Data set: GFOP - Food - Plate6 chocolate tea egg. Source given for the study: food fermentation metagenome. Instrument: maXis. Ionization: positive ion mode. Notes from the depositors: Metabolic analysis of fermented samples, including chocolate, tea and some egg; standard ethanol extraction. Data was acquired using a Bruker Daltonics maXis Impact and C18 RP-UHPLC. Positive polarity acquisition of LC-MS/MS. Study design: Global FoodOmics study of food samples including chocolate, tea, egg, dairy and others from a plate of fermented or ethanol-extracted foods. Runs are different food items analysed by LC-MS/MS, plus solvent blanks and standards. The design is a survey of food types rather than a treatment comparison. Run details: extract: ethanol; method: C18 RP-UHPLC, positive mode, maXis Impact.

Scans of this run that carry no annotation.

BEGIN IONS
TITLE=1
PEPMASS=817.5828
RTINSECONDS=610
184.0727 100
185.0767 5
504.3454 22
505.3457 8
506.3608 18
507.3635 4
605.5529 8
606.5519 3
814.6298 6
815.6333 6
END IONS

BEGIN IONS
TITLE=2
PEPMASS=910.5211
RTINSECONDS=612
104.1063 3
184.0723 7
283.9985 3
303.9881 9
305.9801 100
306.9811 16
307.9804 8
605.5439 3
908.5281 5
910.5263 59
END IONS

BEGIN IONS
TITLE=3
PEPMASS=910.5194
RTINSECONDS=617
184.0732 6
303.9875 8
305.9800 100
306.9811 17
307.9808 3
605.5502 3
908.5291 3
910.5228 53
END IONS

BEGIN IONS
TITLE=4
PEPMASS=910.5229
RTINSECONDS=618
184.0731 4
303.9831 4
305.9806 100
306.9808 15
605.5484 4
908.5286 3
910.5250 53
END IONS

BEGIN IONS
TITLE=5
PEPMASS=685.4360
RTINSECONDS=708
685.4368 100
END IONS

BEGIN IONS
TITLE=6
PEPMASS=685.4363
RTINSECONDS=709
683.4401 1
685.4365 100
END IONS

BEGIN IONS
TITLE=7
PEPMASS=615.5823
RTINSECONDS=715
615.4926 4
615.5811 100
END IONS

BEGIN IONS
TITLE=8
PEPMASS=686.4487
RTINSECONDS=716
475.2885 7
683.4407 11
686.4496 100
END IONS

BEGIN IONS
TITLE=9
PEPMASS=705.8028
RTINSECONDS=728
481.3033 7
510.3156 6
510.8295 7
533.3232 6
690.1226 9
705.7968 100
END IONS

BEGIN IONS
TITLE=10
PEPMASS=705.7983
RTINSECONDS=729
475.2892 5
539.3552 4
690.7942 6
705.8008 100
END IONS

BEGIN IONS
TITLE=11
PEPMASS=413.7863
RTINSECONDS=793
86.0959 11
124.9982 10
163.0150 23
181.0249 6
184.0730 8
321.2120 22
339.2207 100
340.2276 24
341.2366 23
342.2348 5
357.2315 47
358.2342 10
359.2438 23
360.2518 10
END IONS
